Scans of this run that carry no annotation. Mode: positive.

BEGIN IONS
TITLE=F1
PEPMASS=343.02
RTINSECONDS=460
100.97 380
126.05 372
133.36 380
147.00 380
153.04 999
165.06 395
179.99 395
227.04 418
228.97 472
229.96 380
242.08 372
247.08 441
259.78 403
264.54 449
294.55 449
312.82 496
316.94 403
325.01 387
326.13 410
329.54 465
329.88 519
334.70 387
END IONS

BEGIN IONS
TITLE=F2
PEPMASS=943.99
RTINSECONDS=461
175.02 272
226.05 255
511.08 216
511.48 340
521.09 244
569.51 284
585.81 255
601.56 295
603.60 233
650.48 233
661.16 221
668.99 199
685.44 227
702.98 267
706.10 255
708.47 307
710.48 216
718.68 210
754.45 199
770.58 272
879.70 227
943.99 999
END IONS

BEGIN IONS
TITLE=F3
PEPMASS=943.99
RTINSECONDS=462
93.03 275
119.02 275
267.07 269
430.98 269
432.50 320
432.85 320
492.63 275
493.12 340
512.07 269
560.01 275
562.07 295
567.22 359
619.37 288
629.59 263
661.94 288
667.61 295
734.60 301
737.15 327
740.53 288
748.12 263
790.64 295
943.99 999
END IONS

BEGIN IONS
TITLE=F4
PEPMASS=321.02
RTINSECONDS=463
86.11 411
132.10 697
144.14 512
153.04 999
165.01 437
190.99 831
208.99 705
218.00 495
219.01 596
221.14 546
222.43 428
228.09 420
242.98 504
255.00 705
282.01 504
285.01 881
286.99 445
299.51 411
300.01 470
300.99 529
301.05 420
303.06 428
END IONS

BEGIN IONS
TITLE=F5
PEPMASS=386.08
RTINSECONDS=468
150.99 442
153.04 999
154.03 495
193.95 469
209.00 477
218.02 654
227.02 469
236.01 530
245.02 469
260.99 521
264.05 955
264.55 752
266.98 451
273.56 557
276.53 566
284.05 469
295.89 451
322.04 451
339.05 469
343.03 681
350.02 530
350.98 973
END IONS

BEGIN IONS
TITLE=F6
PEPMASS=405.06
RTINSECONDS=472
106.55 629
114.03 500
129.11 453
151.99 500
165.06 444
183.09 574
188.00 472
214.44 500
224.00 426
253.00 416
262.10 833
265.57 416
267.07 601
303.00 509
311.07 472
317.99 481
327.99 462
340.96 481
358.66 555
366.50 453
387.10 472
405.06 999
END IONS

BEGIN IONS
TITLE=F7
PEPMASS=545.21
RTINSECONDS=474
113.03 910
145.86 419
154.08 410
182.08 999
252.98 455
267.06 883
278.98 571
351.13 482
364.55 490
379.15 428
393.02 446
414.12 562
418.25 437
421.42 455
431.00 437
433.14 606
442.54 455
443.98 428
454.10 419
466.06 518
473.87 473
480.50 464
END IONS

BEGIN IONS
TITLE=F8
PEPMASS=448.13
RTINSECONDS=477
113.03 392
132.10 400
204.02 377
204.06 592
230.96 423
256.06 492
260.56 400
265.74 392
267.06 999
273.10 407
301.03 407
369.46 400
373.56 438
385.67 507
386.70 569
401.48 430
404.54 415
405.07 469
410.93 738
411.93 423
421.61 476
437.95 469
END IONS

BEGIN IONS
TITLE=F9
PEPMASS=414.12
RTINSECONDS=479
132.10 999
136.06 415
143.06 359
172.53 373
179.91 436
191.00 436
233.12 401
251.11 436
264.06 373
280.99 352
282.06 359
283.59 415
301.02 359
321.68 450
323.30 401
333.93 408
337.17 387
339.58 380
354.69 401
356.19 408
394.01 443
414.12 380
END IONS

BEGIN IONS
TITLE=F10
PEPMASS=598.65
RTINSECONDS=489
48.82 319
113.04 399
118.72 267
133.10 286
134.03 281
136.08 281
165.05 277
182.08 999
228.48 342
245.08 352
267.06 535
354.58 394
386.08 628
395.04 342
405.05 403
405.55 338
413.05 291
454.07 272
469.06 291
496.83 328
520.61 267
527.10 277
END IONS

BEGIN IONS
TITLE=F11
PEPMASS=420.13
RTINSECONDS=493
135.71 458
169.49 449
174.90 586
176.06 770
182.08 999
196.50 513
220.04 467
234.89 504
243.03 458
245.08 495
264.57 495
273.05 458
290.98 522
292.17 486
329.83 532
331.06 513
332.05 586
344.05 532
348.95 578
373.60 495
380.70 495
414.11 467
END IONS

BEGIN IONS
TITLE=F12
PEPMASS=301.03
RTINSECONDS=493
81.16 422
88.27 385
112.07 394
113.03 999
114.03 467
143.12 477
174.01 431
181.93 358
189.00 422
191.05 449
199.15 412
232.05 394
236.11 422
238.03 412
261.05 385
264.06 467
265.05 550
270.05 504
270.41 385
288.97 467
301.03 412
301.14 376
END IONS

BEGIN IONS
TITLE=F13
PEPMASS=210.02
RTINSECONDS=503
98.98 322
110.07 310
115.97 310
124.97 497
124.99 356
132.10 322
133.05 451
133.98 480
134.94 531
139.95 378
140.02 339
150.06 310
150.98 999
160.03 361
163.96 322
168.99 632
169.02 322
184.96 519
186.62 367
192.01 316
199.01 547
205.01 378
END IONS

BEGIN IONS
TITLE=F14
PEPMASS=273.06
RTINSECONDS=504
94.39 456
110.35 413
110.98 362
133.05 362
149.25 362
193.00 340
210.17 384
224.52 376
233.52 376
234.95 999
235.48 398
236.00 405
239.96 434
244.94 355
248.46 340
252.97 340
254.04 369
261.12 369
265.68 427
269.03 355
271.18 391
272.99 637
END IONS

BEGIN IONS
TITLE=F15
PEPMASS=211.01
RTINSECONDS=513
79.09 341
113.04 353
115.97 353
116.93 360
126.97 597
127.94 329
132.00 360
133.98 999
134.94 634
140.03 384
142.98 390
143.48 420
152.95 347
164.46 360
166.96 475
170.92 360
172.97 530
175.62 341
184.12 360
185.96 378
186.96 366
191.06 396
END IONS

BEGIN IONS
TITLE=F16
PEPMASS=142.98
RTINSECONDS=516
56.77 247
68.29 105
82.64 117
88.95 308
97.49 284
97.95 308
111.36 247
115.96 222
118.96 271
120.02 278
122.02 413
124.96 222
130.09 222
131.03 382
133.98 370
134.49 265
140.95 240
142.99 999
143.07 99
END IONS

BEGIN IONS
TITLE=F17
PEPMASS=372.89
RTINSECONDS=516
113.03 314
132.11 358
150.50 302
152.95 333
208.17 302
239.94 314
267.08 364
285.74 440
300.47 327
301.05 308
303.94 327
304.42 302
315.62 358
318.85 383
318.88 390
323.42 308
336.88 339
337.89 591
353.18 327
354.88 999
356.88 377
364.07 358
END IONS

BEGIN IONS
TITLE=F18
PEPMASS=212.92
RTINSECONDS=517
96.99 413
97.96 517
97.98 431
101.95 439
106.96 818
107.46 577
107.96 500
115.97 465
124.97 999
133.98 534
136.93 422
142.02 413
142.98 500
143.48 448
145.48 431
163.97 568
166.96 431
169.03 413
172.03 465
172.97 422
174.05 448
212.97 448
END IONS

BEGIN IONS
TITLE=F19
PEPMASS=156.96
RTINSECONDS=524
76.65 233
88.95 210
98.96 210
106.97 474
106.99 479
107.99 201
108.48 246
114.00 233
115.97 310
116.07 246
116.49 196
118.71 265
124.98 251
125.01 265
125.47 379
125.99 219
133.98 999
134.49 301
134.94 219
134.98 233
142.98 306
154.91 196
END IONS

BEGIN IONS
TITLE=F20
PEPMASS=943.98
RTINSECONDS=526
583.54 108
647.12 338
726.39 261
728.80 346
738.75 384
801.69 338
810.71 284
812.71 423
857.67 254
861.50 207
866.32 100
868.67 92
871.23 207
898.21 46
912.84 161
914.95 207
926.60 269
927.77 254
939.45 246
944.00 999
END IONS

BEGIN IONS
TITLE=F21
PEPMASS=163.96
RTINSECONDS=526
88.95 203
97.96 227
106.96 223
107.46 252
115.99 223
122.00 284
123.98 256
124.38 288
124.97 699
133.98 999
134.48 366
134.98 219
136.99 244
141.99 235
142.98 341
143.49 215
145.48 227
146.45 227
153.51 268
155.45 252
156.48 296
163.97 215
END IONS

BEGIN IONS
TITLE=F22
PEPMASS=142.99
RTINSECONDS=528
55.01 311
88.95 287
97.96 395
100.95 263
102.15 311
110.07 269
113.98 251
115.94 341
115.97 353
116.47 299
124.97 939
124.99 323
128.95 209
133.02 245
133.98 999
134.00 281
135.61 144
136.98 251
138.99 191
139.98 263
142.97 287
142.99 335
END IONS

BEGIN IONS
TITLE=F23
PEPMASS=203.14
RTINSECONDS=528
68.23 374
120.95 345
124.97 331
128.55 431
133.98 388
138.95 359
139.15 402
141.10 402
146.02 417
155.97 352
156.98 467
162.97 381
166.96 496
168.00 374
169.03 381
174.99 395
184.97 999
200.08 352
201.01 345
201.07 345
202.97 345
203.14 618
END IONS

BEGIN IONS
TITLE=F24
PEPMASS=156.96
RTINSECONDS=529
97.96 189
98.46 180
106.99 594
113.96 213
115.97 634
116.98 345
124.74 197
124.97 895
125.00 261
125.47 257
125.94 180
125.97 197
131.01 225
132.98 225
133.98 999
134.95 249
136.48 265
142.98 646
143.48 401
143.98 197
148.97 205
154.50 193
END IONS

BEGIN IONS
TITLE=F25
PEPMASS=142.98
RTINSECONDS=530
64.95 412
97.96 359
101.94 254
106.97 543
111.98 359
115.81 342
115.96 403
116.23 210
116.93 228
118.96 263
122.94 386
124.97 999
126.00 307
126.97 350
127.01 456
128.00 315
129.51 377
131.50 430
133.98 622
134.94 202
139.00 298
142.98 789
END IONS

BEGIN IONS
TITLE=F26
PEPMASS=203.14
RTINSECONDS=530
104.96 284
115.98 358
123.52 301
125.52 340
126.24 312
127.49 335
130.97 307
137.96 392
140.97 375
144.00 301
145.01 295
153.47 301
158.11 517
166.96 471
169.03 301
170.01 324
174.98 755
181.44 307
184.97 999
189.14 318
202.98 352
203.06 284
END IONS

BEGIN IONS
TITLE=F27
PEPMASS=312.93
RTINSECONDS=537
185.05 196
195.50 186
212.92 207
215.97 214
246.88 221
258.04 175
258.90 182
260.92 200
261.93 263
262.91 242
276.91 999
278.10 182
278.92 179
279.00 182
286.89 326
290.90 200
294.92 529
295.92 196
295.94 235
296.91 245
300.88 179
312.94 330
END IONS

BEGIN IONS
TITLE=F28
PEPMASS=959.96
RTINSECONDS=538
93.47 77
199.30 31
334.13 31
651.81 175
712.98 31
752.67 170
806.05 139
810.58 232
834.06 252
872.05 129
882.76 227
902.62 190
957.97 258
959.96 999
960.10 227
END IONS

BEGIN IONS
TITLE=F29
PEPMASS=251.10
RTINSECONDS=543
92.87 99
129.95 94
131.99 87
150.06 235
155.99 103
163.98 99
169.61 103
196.94 94
198.93 339
200.66 93
200.95 101
205.09 153
214.92 93
216.94 511
230.93 149
234.95 999
235.95 101
238.45 87
239.93 113
244.48 91
248.94 91
251.11 170
END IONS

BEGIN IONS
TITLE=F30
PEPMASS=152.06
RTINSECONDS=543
53.62 549
69.45 799
79.85 766
82.72 682
88.95 716
96.55 733
110.99 533
114.99 599
116.93 682
119.99 682
122.00 749
127.00 999
128.02 483
128.58 400
129.22 782
131.00 733
134.94 816
135.94 666
137.04 716
141.00 816
147.00 749
150.01 666
END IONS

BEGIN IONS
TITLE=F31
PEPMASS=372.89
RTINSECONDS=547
88.51 60
129.10 70
152.06 81
194.92 84
254.21 65
290.90 61
292.90 77
299.90 62
318.86 423
319.87 91
319.90 70
320.88 62
332.90 82
336.87 308
337.87 134
338.87 93
346.87 118
354.88 999
355.89 308
356.88 90
358.88 80
372.90 158
END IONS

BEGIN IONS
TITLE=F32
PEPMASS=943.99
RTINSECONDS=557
68.39 40
127.20 40
640.74 250
703.69 40
713.05 40
746.67 189
819.74 331
832.19 203
833.30 216
837.25 128
863.61 108
883.22 230
928.14 122
929.64 203
940.36 155
943.99 999
944.06 250
944.12 142
END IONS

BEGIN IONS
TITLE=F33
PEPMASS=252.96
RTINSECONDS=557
105.00 64
107.97 72
140.51 68
161.94 72
165.98 65
190.06 77
198.93 300
199.92 82
200.95 72
202.97 87
205.45 73
210.93 76
212.27 80
216.94 400
221.92 77
232.48 70
234.95 999
235.95 203
236.95 158
239.93 87
252.85 66
252.96 256
END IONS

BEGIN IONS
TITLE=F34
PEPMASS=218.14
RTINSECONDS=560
97.91 343
122.99 359
134.94 336
140.99 351
150.62 366
156.50 336
158.65 381
167.03 480
167.96 343
170.96 336
173.14 343
173.56 366
176.93 351
180.47 404
182.94 389
183.02 503
192.62 610
194.98 366
200.57 412
200.93 648
202.45 442
218.14 999
END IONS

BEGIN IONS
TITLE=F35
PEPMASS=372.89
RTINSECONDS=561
148.11 342
152.06 357
185.09 335
186.08 335
194.71 342
244.92 485
269.92 392
292.94 378
298.94 421
303.86 342
320.87 342
325.36 457
327.61 335
336.87 999
342.35 414
346.47 335
348.93 350
354.89 592
355.87 614
361.42 385
371.29 378
372.91 428
END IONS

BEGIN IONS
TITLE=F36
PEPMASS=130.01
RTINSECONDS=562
53.34 961
64.54 942
85.66 471
95.90 867
97.49 999
107.42 320
110.00 509
116.79 641
116.93 396
118.54 829
130.16 829
END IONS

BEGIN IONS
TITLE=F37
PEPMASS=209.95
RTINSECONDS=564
88.95 293
97.99 271
106.97 271
115.97 508
124.97 587
127.94 316
128.45 339
131.00 316
133.98 999
137.01 293
142.98 858
145.96 344
152.95 322
154.96 293
155.43 293
163.98 372
166.52 277
168.52 299
172.97 559
173.46 327
180.98 288
184.95 356
END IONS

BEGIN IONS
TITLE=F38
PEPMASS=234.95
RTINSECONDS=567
150.05 209
158.93 314
168.92 298
171.75 232
183.92 221
185.12 248
185.41 228
186.44 213
187.01 221
188.13 209
193.54 267
194.98 209
198.93 724
199.93 345
200.96 260
203.94 252
207.58 232
212.43 232
214.95 209
216.94 546
223.05 217
234.95 999
END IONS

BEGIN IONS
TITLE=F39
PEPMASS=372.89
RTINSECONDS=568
198.01 366
204.03 353
239.06 326
260.64 380
260.92 320
265.90 373
293.00 380
301.98 340
304.25 360
310.80 326
318.87 693
320.88 340
324.95 426
334.49 360
337.88 893
349.88 386
352.89 626
354.08 380
354.88 679
355.88 413
372.90 999
372.96 326
END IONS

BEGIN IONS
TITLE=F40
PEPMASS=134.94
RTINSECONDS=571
59.94 528
63.03 799
68.00 428
72.76 871
90.95 657
92.52 657
95.99 699
104.95 814
106.96 757
110.03 685
115.97 671
116.93 514
116.97 856
117.93 828
119.06 585
123.09 471
124.97 999
125.52 942
125.60 443
126.97 856
134.94 728
134.98 871
END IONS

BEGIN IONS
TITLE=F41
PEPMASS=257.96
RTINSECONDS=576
67.06 379
89.45 379
110.04 370
125.47 483
142.99 475
148.06 370
163.96 379
169.03 362
172.96 435
173.47 443
184.96 516
187.11 419
188.57 395
197.01 395
198.93 419
212.93 362
219.11 435
223.93 427
234.95 999
243.14 387
251.90 379
257.96 596
END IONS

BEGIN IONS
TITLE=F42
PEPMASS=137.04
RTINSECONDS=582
97.01 851
98.97 432
115.97 972
116.47 783
116.93 554
123.85 216
123.86 297
124.98 999
125.47 742
125.54 175
133.98 837
134.48 810
134.94 959
END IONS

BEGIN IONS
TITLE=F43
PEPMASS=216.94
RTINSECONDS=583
72.56 546
99.77 426
100.99 462
113.03 518
126.09 518
142.99 490
156.96 444
164.93 999
165.00 453
167.94 435
172.95 426
175.97 518
176.00 453
182.94 564
187.49 537
192.99 481
194.44 537
194.94 509
203.94 509
204.05 509
204.97 426
207.44 537
END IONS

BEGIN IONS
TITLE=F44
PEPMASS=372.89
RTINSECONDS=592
49.65 405
80.18 513
136.93 621
195.94 450
200.95 405
216.89 423
244.14 441
259.09 495
274.92 450
284.05 603
288.89 486
313.38 459
315.46 468
318.86 990
323.47 459
336.87 594
354.89 999
354.92 522
355.57 441
357.90 405
359.20 513
372.93 522
END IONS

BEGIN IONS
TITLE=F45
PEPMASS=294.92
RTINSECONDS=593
48.15 595
119.04 652
123.05 603
134.94 793
135.03 561
152.95 768
158.93 561
166.09 545
170.62 586
198.93 726
206.93 636
214.95 561
216.94 719
222.44 553
222.94 759
224.96 528
234.95 826
236.95 603
254.92 528
276.91 999
282.91 768
294.91 685
END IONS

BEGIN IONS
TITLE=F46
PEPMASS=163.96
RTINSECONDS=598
97.96 624
99.04 226
99.90 210
106.96 495
115.97 536
116.97 189
121.94 197
124.97 709
125.99 218
132.01 234
133.69 226
133.98 999
134.47 181
134.95 177
134.98 431
141.91 201
142.98 536
143.98 205
145.95 185
154.94 181
157.47 189
163.96 435
END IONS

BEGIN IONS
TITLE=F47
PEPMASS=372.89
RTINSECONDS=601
213.88 333
236.02 294
246.42 385
284.89 372
296.87 294
308.89 327
311.38 405
318.86 588
323.93 424
324.89 385
324.93 307
332.58 300
335.86 353
342.96 307
346.88 444
348.36 307
352.53 379
352.86 313
353.39 411
354.19 353
354.88 999
358.38 385
END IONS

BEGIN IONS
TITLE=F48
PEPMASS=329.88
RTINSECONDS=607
62.11 333
100.99 376
136.06 333
154.92 326
221.93 376
228.04 354
256.92 326
264.90 340
271.91 390
272.89 326
290.91 999
291.40 510
291.54 354
297.43 383
299.91 347
300.40 354
300.90 354
306.10 411
314.95 404
327.19 425
330.08 361
330.12 432
END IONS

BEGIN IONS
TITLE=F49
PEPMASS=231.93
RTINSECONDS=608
59.52 366
99.04 475
112.79 508
124.98 458
129.10 383
142.01 350
142.69 366
154.81 350
175.12 425
181.50 458
186.07 375
191.95 516
198.93 899
199.94 350
201.44 433
204.94 475
208.95 358
211.93 391
213.92 358
216.95 999
222.91 500
231.94 358
END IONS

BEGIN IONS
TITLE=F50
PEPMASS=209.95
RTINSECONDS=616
97.96 194
106.96 287
115.97 686
116.46 212
116.93 216
124.97 622
131.00 205
133.98 999
134.48 190
134.98 194
142.98 567
148.62 212
154.96 310
160.91 194
162.98 216
172.97 604
173.96 205
174.53 231
184.98 224
189.14 220
190.06 209
191.94 343
END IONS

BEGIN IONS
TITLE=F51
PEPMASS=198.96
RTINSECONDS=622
116.98 245
120.94 216
134.94 232
139.88 187
140.75 211
141.95 236
149.01 211
150.99 220
153.95 224
156.96 481
158.04 232
158.97 195
159.01 195
164.12 274
174.97 999
175.98 203
176.98 240
179.99 195
180.95 381
185.46 286
192.74 220
199.00 340
END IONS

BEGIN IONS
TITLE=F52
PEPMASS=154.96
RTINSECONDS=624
68.24 318
88.95 542
97.96 349
106.47 333
106.97 720
107.00 380
107.46 410
109.68 356
115.97 899
116.93 829
116.95 341
123.00 302
124.97 999
125.05 341
125.99 325
133.98 410
134.94 573
134.98 341
142.98 410
143.99 449
144.01 403
152.98 333
END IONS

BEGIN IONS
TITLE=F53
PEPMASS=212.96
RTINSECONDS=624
88.96 110
98.98 99
108.96 154
115.97 331
116.47 186
124.97 266
125.47 152
125.99 138
126.97 102
133.98 999
134.48 359
134.97 204
135.98 96
142.98 359
149.44 105
154.96 114
164.54 99
172.97 167
174.96 115
179.56 96
197.98 112
212.93 96
END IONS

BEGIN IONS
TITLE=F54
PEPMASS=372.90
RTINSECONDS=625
183.02 184
194.91 177
229.12 174
241.09 166
245.90 241
252.87 202
266.94 209
302.90 251
308.86 216
312.91 170
318.86 177
323.47 174
325.57 174
327.90 177
328.36 177
328.89 216
331.89 223
334.86 174
335.63 202
336.88 181
354.88 999
372.90 326
END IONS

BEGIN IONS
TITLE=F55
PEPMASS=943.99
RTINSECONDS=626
111.56 42
196.95 280
654.87 272
776.21 328
803.56 251
805.18 196
827.13 265
839.24 349
840.28 286
842.57 293
873.86 77
886.62 140
900.41 77
927.18 112
928.62 77
944.00 999
944.11 161
944.15 189
END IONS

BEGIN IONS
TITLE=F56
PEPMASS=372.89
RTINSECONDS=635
197.05 311
232.88 357
260.92 324
274.92 428
278.98 318
285.09 311
290.89 311
296.50 318
311.88 311
318.86 578
320.88 435
328.89 402
330.08 324
333.35 389
334.21 311
337.39 370
341.91 337
354.88 999
355.89 584
356.88 311
372.90 973
373.18 324
END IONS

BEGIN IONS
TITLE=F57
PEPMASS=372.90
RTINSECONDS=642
111.64 300
134.81 300
171.69 340
187.11 313
208.48 300
222.53 333
230.94 340
292.91 386
307.00 320
311.88 340
318.86 346
329.90 420
334.88 360
336.87 699
354.80 326
354.89 653
356.87 326
359.69 320
362.39 360
370.88 306
372.72 380
372.90 999
END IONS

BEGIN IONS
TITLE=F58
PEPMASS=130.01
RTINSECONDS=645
88.49 662
90.02 608
106.49 619
110.97 434
113.96 445
116.93 999
117.94 130
END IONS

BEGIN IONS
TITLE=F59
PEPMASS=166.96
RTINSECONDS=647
97.96 348
107.46 340
108.96 775
110.27 311
113.94 333
118.94 333
125.47 492
125.99 999
127.57 304
128.98 420
129.10 601
130.08 376
132.08 579
133.04 333
133.98 333
134.94 304
138.01 463
138.52 405
142.98 854
143.49 514
144.00 427
152.03 319
END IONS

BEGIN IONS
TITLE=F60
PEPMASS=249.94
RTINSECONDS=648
53.85 156
61.79 130
100.99 159
136.06 229
136.93 164
156.08 159
168.93 144
179.15 153
179.83 153
185.41 150
197.03 150
198.93 263
216.94 238
217.45 159
219.93 164
230.93 136
233.98 156
234.95 999
235.00 167
238.57 184
239.93 173
249.94 141
END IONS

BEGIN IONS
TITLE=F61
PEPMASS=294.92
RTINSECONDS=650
59.30 579
59.88 448
134.94 476
147.10 467
199.49 476
232.10 560
234.93 448
236.91 607
244.52 476
248.94 448
251.91 625
259.50 551
260.88 504
260.92 999
272.88 476
274.97 579
276.95 495
280.12 457
282.85 439
283.93 476
294.93 597
295.18 523
END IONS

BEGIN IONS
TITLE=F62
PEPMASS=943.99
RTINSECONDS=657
360.62 54
393.80 54
707.85 384
788.12 214
791.68 553
816.59 285
850.50 526
858.67 223
921.25 348
944.01 999
944.09 366
944.11 330
944.38 205
END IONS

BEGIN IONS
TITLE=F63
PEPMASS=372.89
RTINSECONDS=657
107.10 470
115.98 410
147.07 461
228.67 367
273.07 461
286.56 546
290.89 743
297.87 384
300.14 393
318.86 444
320.89 435
336.87 948
341.94 444
345.40 452
347.89 410
352.15 376
354.89 999
354.93 683
356.88 444
357.91 376
358.88 470
365.86 444
END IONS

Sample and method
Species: Mus musculus
Instrument: maXis
Material: intestine
Title: Autism MIA mouse model 20140808
Repository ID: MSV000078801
